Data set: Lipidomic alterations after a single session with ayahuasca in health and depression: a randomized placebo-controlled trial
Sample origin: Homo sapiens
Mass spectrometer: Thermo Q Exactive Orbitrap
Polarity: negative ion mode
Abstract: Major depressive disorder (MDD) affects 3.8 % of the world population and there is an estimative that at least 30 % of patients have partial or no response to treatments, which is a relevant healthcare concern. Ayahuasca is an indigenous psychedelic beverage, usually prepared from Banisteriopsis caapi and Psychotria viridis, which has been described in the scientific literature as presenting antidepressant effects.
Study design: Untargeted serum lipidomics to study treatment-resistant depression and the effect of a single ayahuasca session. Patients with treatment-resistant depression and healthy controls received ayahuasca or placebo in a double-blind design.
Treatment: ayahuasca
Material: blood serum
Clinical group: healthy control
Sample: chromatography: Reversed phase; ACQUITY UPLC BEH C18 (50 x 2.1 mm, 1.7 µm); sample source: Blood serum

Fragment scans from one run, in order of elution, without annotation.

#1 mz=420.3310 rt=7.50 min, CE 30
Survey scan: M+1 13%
m/z,Height %
59.0138,100
60.0172,12
61.0180,5
61.9883,9

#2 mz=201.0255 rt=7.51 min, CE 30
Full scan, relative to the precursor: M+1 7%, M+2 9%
m/z,Height %
59.0138,100
60.0171,2
157.0356,9
159.0149,5
174.9924,6
199.1705,4
201.0254,17

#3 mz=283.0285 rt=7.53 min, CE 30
m/z,Height %
59.0138,53
157.0351,4
174.9925,6
200.9450,5
201.0255,100
202.0268,17
202.9872,15
203.0227,5
217.0029,8
281.2488,50

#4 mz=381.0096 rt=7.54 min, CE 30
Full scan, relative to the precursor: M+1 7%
m/z,Height %
59.0138,20
61.9883,71
174.9923,12
217.0030,100
218.0064,10
274.8824,2
283.2643,11
284.2674,4
297.1529,3

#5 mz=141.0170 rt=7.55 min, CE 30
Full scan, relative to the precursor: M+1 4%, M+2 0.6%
m/z,Height %
59.0138,100
60.0171,2

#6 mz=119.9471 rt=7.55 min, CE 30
m/z,Height %
59.0138,27
61.9883,100
93.0346,6
119.9469,2

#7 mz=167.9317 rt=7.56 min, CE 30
m/z,Height %
61.9883,75
76.9700,7
82.9542,100
84.9512,11
94.9807,4
125.0971,9
149.0095,8
150.9888,4
166.0512,3
167.9316,3

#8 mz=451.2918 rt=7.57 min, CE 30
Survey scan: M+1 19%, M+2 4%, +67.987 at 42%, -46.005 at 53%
m/z,Height %
59.0138,17
61.9883,100
94.9804,6
270.9244,6
283.2643,7
370.8693,35
371.8681,7
392.8513,26
405.2856,9
406.2862,5

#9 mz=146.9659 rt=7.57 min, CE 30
m/z,Height %
61.9883,100

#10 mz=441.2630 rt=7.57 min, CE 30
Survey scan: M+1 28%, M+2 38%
m/z,Height %
59.0138,78
61.9883,100
202.9878,35
217.0030,81
274.8819,11
292.8906,22
359.0148,21
360.9758,14
370.8687,36
374.9906,10

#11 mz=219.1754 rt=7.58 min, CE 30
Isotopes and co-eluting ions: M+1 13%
m/z,Height %
59.0138,92
60.0172,11
61.0179,3
61.9883,4
174.9925,33
175.9959,10
178.9852,6
217.0029,19
219.1753,100

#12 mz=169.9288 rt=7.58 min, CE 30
m/z,Height %
61.9883,100
82.9541,71
84.9512,70
89.0245,2
111.0814,3
125.0971,15
127.1129,4
153.0069,2
153.0922,4
169.9282,3

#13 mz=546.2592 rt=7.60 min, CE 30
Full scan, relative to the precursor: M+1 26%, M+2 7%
m/z,Height %
59.0138,3
61.9883,100
141.0169,3
154.9473,2

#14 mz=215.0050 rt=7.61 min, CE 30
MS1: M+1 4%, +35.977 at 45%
m/z,Height %
59.0138,100
154.9473,17
174.9924,53
215.0086,3

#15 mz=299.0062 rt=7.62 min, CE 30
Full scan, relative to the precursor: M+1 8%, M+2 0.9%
m/z,Height %
59.0138,60
174.9924,24
217.0029,100
218.0063,7
297.1532,5
297.2435,4

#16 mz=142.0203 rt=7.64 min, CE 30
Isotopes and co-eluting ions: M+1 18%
m/z,Height %
59.0138,100
60.0171,3

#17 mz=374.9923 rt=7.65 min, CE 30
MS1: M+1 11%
m/z,Height %
59.0138,38
61.9883,23
82.9541,5
174.9922,17
217.0029,100
218.0066,6
226.9867,7
274.8812,11
292.8915,7
314.8736,11

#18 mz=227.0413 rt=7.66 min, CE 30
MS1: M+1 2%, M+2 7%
m/z,Height %
59.0138,100
60.0172,3
167.0201,4

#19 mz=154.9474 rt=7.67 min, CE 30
m/z,Height %
59.0138,100
60.0171,2
154.9473,36

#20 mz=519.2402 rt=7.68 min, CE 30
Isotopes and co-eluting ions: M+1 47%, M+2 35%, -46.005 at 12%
m/z,Height %
59.0138,5
61.9884,14
68.9957,37
82.9542,3
112.9856,100
113.9889,3
154.9478,10
217.0028,2
483.2624,3

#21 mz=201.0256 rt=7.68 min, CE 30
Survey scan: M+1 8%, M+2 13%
m/z,Height %
59.0138,100
125.0970,2
157.0355,7
159.0151,4
160.9767,3
174.9925,5
199.1702,6
201.0255,19

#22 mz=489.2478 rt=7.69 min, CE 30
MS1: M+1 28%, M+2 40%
m/z,Height %
59.0138,4
61.9883,5
82.9542,100
84.9512,11
430.8542,3

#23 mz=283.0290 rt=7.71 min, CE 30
m/z,Height %
59.0138,53
91.9178,5
174.9923,6
200.9450,7
201.0254,100
202.0269,20
202.9870,19
203.0239,7
217.0028,8
281.2488,66

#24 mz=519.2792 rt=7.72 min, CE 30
m/z,Height %
59.0137,7
61.9882,15
68.9957,39
82.9539,3
112.9856,100
154.9473,10
217.0033,3
370.8689,2
483.2634,3

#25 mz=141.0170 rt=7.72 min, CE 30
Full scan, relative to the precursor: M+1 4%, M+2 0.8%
m/z,Height %
59.0138,100
60.0171,3

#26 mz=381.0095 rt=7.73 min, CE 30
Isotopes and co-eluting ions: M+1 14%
m/z,Height %
59.0138,19
61.9883,52
174.9923,11
217.0029,100
218.0065,6
274.8810,2
283.2645,14
284.2675,4
297.1531,5

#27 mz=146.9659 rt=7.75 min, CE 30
m/z,Height %
61.9883,100

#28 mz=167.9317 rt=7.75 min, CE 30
m/z,Height %
61.9883,78
76.9701,8
82.9542,100
84.9512,11
94.9806,3
125.0971,7
149.0095,7
150.9887,4
166.0511,3
167.9314,3

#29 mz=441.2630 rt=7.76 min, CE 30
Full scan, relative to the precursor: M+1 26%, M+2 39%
m/z,Height %
59.0138,77
61.9883,100
68.9215,8
112.9855,11
202.9874,30
217.0025,48
274.8811,16
276.9428,8
292.8910,20
370.8691,41

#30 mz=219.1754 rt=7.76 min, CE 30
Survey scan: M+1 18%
m/z,Height %
59.0138,76
60.0171,10
61.0182,2
61.9882,4
132.9819,2
174.9924,27
175.9958,9
178.9852,5
217.0029,14
219.1752,100

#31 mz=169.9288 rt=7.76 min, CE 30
m/z,Height %
61.9883,100
82.9541,77
84.9512,71
111.0815,2
125.0972,12
127.1128,3
150.9887,2
153.0064,2
153.0920,4
169.9293,3

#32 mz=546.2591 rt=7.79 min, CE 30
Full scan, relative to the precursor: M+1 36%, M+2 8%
m/z,Height %
59.0138,4
61.9883,100
141.0170,3
154.9478,3

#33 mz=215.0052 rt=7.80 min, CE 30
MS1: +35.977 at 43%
m/z,Height %
59.0138,100
154.9473,13
155.9471,2
174.9924,55
196.9946,3
213.1865,3

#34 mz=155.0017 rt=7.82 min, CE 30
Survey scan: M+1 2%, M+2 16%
m/z,Height %
59.0138,100
60.0171,3
94.9806,2

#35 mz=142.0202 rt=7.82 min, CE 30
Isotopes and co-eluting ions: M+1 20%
m/z,Height %
59.0138,100
60.0172,3

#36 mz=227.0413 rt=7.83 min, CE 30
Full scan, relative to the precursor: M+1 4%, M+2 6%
m/z,Height %
59.0138,100
60.0171,3
167.0199,4

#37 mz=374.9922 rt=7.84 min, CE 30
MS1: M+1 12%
m/z,Height %
59.0138,48
61.9883,28
82.9540,6
174.9923,19
217.0029,100
218.0069,8
226.9869,14
274.8811,15
292.8915,11
314.8737,21

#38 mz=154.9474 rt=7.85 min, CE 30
m/z,Height %
59.0138,100
60.0171,2
94.9806,2
154.9473,37

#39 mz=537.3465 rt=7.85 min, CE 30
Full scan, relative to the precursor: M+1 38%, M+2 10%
m/z,Height %
59.0138,100
61.9884,7
149.0097,3
217.0025,6
387.2755,4
389.2571,2
477.3263,22
478.3270,10

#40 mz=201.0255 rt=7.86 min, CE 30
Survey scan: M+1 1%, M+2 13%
m/z,Height %
59.0138,100
60.0171,2
125.0969,2
157.0355,7
159.0149,6
174.9923,5
199.1704,7
201.0254,18

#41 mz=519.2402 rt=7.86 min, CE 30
m/z,Height %
59.0138,4
61.9883,9
68.9957,38
82.9540,3
112.9856,100
154.9474,7
483.2662,3

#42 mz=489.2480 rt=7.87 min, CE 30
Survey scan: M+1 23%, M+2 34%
m/z,Height %
59.0139,3
61.9882,4
82.9542,100
84.9512,10

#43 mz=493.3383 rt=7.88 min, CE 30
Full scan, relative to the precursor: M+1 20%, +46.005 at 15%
m/z,Height %
59.0138,100
60.0170,3
61.9883,22
82.9542,18
84.9512,61
392.8504,4
412.8246,4
433.3182,24
434.3203,9
434.8088,2

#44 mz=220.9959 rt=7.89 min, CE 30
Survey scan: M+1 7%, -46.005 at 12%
m/z,Height %
59.0138,35
61.9883,5
141.0170,7
178.9854,10
219.1753,100
220.9956,7

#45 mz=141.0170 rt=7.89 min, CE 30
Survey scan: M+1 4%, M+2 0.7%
m/z,Height %
59.0138,100
60.0171,3

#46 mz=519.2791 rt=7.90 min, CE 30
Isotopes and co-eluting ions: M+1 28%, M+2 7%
m/z,Height %
59.0139,4
61.9883,9
68.9957,41
82.9540,2
112.9856,100
113.9887,2
154.9472,8

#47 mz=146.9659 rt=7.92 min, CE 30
m/z,Height %
61.9883,100

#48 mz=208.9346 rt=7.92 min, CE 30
m/z,Height %
59.0137,6
61.9884,11
91.9171,3
96.9602,14
124.9914,100
127.0010,6
154.9470,5
167.0201,14
172.9579,8
207.0120,13

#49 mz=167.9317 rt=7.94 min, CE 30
m/z,Height %
61.9883,73
76.9700,10
82.9541,100
84.9512,11
94.9806,5
125.0972,9
149.0094,10
150.9889,5
166.0510,4
167.9315,3

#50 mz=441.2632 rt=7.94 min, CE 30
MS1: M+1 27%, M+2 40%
m/z,Height %
59.0137,43
61.9882,100
91.9161,12
112.8947,12
217.0034,29
370.8675,15
395.3003,11

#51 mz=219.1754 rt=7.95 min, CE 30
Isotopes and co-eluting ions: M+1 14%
m/z,Height %
59.0138,69
60.0171,7
61.0180,2
61.9883,4
174.9924,24
175.9957,8
178.9850,4
217.0029,14
219.1752,100

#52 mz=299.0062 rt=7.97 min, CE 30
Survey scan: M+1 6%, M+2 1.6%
m/z,Height %
59.0138,78
174.9923,23
217.0029,100
218.0064,8
239.0597,3
297.1530,9
297.2434,6
297.2797,4

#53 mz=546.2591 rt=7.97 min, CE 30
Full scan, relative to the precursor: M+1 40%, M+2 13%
m/z,Height %
59.0138,5
61.9883,100
141.0169,4
154.9474,4

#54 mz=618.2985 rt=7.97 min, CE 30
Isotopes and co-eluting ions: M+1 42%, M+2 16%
m/z,Height %
59.0138,2
61.9883,100
226.9871,6
227.9870,4
228.9838,4
466.2556,4
467.2548,3
557.3052,3

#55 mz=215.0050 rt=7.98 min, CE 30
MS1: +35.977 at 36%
m/z,Height %
59.0138,100
154.9472,23
155.9467,3
172.9573,3
174.9924,54
196.9943,3
213.1494,2
213.1866,3
215.0082,4

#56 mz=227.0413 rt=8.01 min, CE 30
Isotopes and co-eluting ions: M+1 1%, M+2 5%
m/z,Height %
59.0138,100
60.0172,3
167.0200,5

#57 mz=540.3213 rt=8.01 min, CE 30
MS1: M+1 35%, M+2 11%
m/z,Height %
59.0138,22
61.9883,100
217.0034,2
389.2545,4
478.3273,3
479.3241,3

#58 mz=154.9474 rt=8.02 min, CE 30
m/z,Height %
59.0138,100
60.0172,3
94.9805,3
154.9473,41

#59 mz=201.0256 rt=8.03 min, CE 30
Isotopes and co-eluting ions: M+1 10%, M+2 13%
m/z,Height %
59.0138,100
60.0173,2
125.0972,3
157.0355,8
159.0148,5
160.9767,2
174.9923,6
199.1702,7
201.0255,17

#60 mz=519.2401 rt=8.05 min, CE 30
m/z,Height %
61.9883,3
68.9957,36
112.9856,100
113.9889,2
154.9472,5

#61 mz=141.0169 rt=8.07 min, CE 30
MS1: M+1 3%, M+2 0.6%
m/z,Height %
59.0138,100
60.0171,2

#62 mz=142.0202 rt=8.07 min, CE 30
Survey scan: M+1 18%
m/z,Height %
59.0138,100
60.0171,3

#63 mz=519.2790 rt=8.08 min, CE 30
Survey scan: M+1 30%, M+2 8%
m/z,Height %
61.9883,3
68.9957,36
112.9856,100
113.9890,2
154.9472,3

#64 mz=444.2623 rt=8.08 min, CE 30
m/z,Height %
55.9047,10
59.0138,100
61.9883,51
79.8746,12
91.9159,23
217.0019,14
435.9705,14
441.8647,15

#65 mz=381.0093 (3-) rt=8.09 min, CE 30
m/z,Height %
174.9926,6
217.0030,100
218.0065,7
283.2644,18
284.2674,6
297.1548,2
299.0063,3
299.2596,2

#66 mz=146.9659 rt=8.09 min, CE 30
m/z,Height %
61.9883,100

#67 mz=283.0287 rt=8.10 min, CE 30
m/z,Height %
59.0138,61
174.9921,9
200.9450,7
201.0254,100
202.0267,18
202.9875,17
217.0025,6
281.2485,65

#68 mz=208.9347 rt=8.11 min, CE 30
m/z,Height %
59.0138,10
61.9883,9
96.9599,9
124.9914,100
127.0011,9
143.0501,5
154.9471,6
167.0204,17
172.9582,10
207.0121,24

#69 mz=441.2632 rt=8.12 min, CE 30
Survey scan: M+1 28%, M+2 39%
m/z,Height %
59.0136,41
61.9882,100
91.9181,37
94.1033,19
130.0650,19
156.9495,20
217.0038,26
347.4019,21
370.8740,22

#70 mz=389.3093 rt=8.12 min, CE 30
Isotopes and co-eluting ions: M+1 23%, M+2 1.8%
m/z,Height %
59.0138,100
60.0171,2

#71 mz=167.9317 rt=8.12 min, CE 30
m/z,Height %
61.9883,77
76.9700,15
82.9541,100
84.9512,10
94.9807,8
125.0971,15
149.0094,13
150.9886,7
153.0065,4
166.0509,5

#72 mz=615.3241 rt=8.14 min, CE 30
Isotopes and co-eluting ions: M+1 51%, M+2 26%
m/z,Height %
61.9884,9
208.9760,9
210.9550,5
226.9868,100
227.9872,17
244.9974,5
465.2529,53
466.2549,21
555.3033,27
556.3057,15

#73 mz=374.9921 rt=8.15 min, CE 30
m/z,Height %
59.0138,52
61.9883,14
174.9925,21
217.0029,100
218.0065,7
226.9866,12
232.9247,4
274.8812,14
292.8914,9
314.8735,22

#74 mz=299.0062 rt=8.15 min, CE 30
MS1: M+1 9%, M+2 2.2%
m/z,Height %
59.0138,68
174.9924,25
217.0029,100
218.0065,8
239.0598,3
297.1529,9
297.2433,5
297.2797,3

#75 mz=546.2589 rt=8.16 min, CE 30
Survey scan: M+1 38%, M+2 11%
m/z,Height %
59.0138,8
61.9883,100
141.0169,8
154.9472,7
155.9468,3
156.9433,3
463.2774,2

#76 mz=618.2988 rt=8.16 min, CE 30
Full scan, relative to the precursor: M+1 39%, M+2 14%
m/z,Height %
61.9883,100
226.9868,9
227.9871,5
228.9839,5
465.2534,2
466.2545,5
467.2530,3
556.3050,3
557.3033,3

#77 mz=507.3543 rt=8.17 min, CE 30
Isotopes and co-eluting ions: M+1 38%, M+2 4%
m/z,Height %
59.0138,100
60.0172,2
61.9884,7
405.2855,10
406.2881,3
447.3340,7
448.3335,3

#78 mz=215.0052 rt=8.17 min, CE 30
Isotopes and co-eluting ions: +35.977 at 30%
m/z,Height %
59.0138,100
132.9817,3
154.9474,16
172.9578,2
174.9924,52
213.1855,2

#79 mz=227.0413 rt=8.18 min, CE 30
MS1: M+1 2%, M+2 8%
m/z,Height %
59.0138,100
60.0172,2
167.0201,4

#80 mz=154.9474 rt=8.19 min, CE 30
m/z,Height %
59.0138,100
60.0172,2
94.9805,2
113.0610,2
154.9473,33

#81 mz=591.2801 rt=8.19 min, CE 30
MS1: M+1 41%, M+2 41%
m/z,Height %
59.0138,11
61.9883,45
68.9957,37
97.0659,4
112.9856,100
185.0272,7
226.9868,20
465.2551,15
555.3027,8
556.3037,7

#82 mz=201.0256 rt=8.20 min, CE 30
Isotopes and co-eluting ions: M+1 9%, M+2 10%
m/z,Height %
59.0138,100
60.0171,2
125.0970,3
157.0356,8
159.0147,5
174.9923,5
199.1704,6
201.0255,18

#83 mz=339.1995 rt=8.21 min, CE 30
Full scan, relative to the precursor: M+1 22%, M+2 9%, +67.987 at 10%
m/z,Height %
59.0138,5
61.9883,4
183.0120,7
241.2174,2
255.2333,6
256.2363,3
256.9070,2
256.9481,2
337.3107,7
339.1998,100

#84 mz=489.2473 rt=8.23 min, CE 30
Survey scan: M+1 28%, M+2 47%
m/z,Height %
59.0138,2
61.9883,2
80.9168,2
82.9542,100
83.0250,3
84.9512,11

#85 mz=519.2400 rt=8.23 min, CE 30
m/z,Height %
61.9883,2
68.9957,36
112.9856,100
113.9890,2
154.9472,3

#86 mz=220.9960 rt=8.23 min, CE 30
m/z,Height %
59.0138,40
61.9883,6
141.0168,10
178.9853,10
219.1753,100
220.9957,8

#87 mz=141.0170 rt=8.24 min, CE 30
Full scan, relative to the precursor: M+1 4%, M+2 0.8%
m/z,Height %
59.0138,100
60.0172,3

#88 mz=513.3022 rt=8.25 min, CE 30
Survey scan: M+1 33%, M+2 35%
m/z,Height %
59.0138,35
61.9883,100
82.9539,4
97.0655,5
112.9856,4
141.0168,3
352.8736,4
430.8545,5
434.8062,6
474.2641,3

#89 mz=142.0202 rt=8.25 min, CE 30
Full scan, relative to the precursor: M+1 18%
m/z,Height %
59.0138,100
60.0172,3

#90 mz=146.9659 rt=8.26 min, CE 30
m/z,Height %
61.9883,100

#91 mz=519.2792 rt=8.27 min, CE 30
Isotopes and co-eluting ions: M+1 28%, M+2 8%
m/z,Height %
61.9883,3
68.9957,38
112.9856,100
113.9889,2
154.9471,3

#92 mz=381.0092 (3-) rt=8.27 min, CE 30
m/z,Height %
174.9926,6
217.0029,100
218.0064,7
283.2642,13
284.2679,4
297.1540,2
299.0064,4
299.2586,3

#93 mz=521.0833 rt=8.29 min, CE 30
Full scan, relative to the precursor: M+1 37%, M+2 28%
m/z,Height %
61.9883,4
68.9957,38
89.0428,5
112.9856,100
113.9888,4
154.9473,4
340.9823,11
341.9827,3
431.0320,5
521.0830,10

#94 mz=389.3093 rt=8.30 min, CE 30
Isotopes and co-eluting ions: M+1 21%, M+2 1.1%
m/z,Height %
59.0138,100
60.0172,2

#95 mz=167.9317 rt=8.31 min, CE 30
m/z,Height %
61.9883,78
76.9701,17
82.9542,100
84.9512,13
94.9806,9
125.0972,17
149.0094,19
150.9887,8
153.0066,6
166.0508,6

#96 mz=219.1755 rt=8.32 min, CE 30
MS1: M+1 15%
m/z,Height %
59.0138,77
60.0172,9
61.0181,2
61.9883,4
174.9924,27
175.9958,7
176.9990,2
178.9854,5
217.0029,15
219.1752,100

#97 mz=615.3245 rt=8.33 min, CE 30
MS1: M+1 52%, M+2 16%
m/z,Height %
61.9883,5
208.9761,11
210.9552,6
226.9868,100
227.9869,17
244.9972,5
465.2531,54
466.2550,21
555.3029,29
556.3046,14

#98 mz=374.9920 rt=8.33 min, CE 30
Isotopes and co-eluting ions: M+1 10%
m/z,Height %
59.0138,37
61.9883,7
174.9924,16
217.0029,100
218.0065,8
226.9868,8
232.9248,3
274.8808,9
292.8911,4
314.8735,10

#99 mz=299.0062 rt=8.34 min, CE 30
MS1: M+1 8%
m/z,Height %
59.0138,61
174.9924,23
217.0029,100
218.0062,8
297.1532,8
297.2432,5
297.2798,2

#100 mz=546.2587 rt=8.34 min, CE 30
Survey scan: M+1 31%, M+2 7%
m/z,Height %
59.0138,12
61.9883,100
112.9856,2
141.0169,12
154.9473,14
155.9467,5
156.9432,5
217.0027,2
463.2771,5
505.2870,3
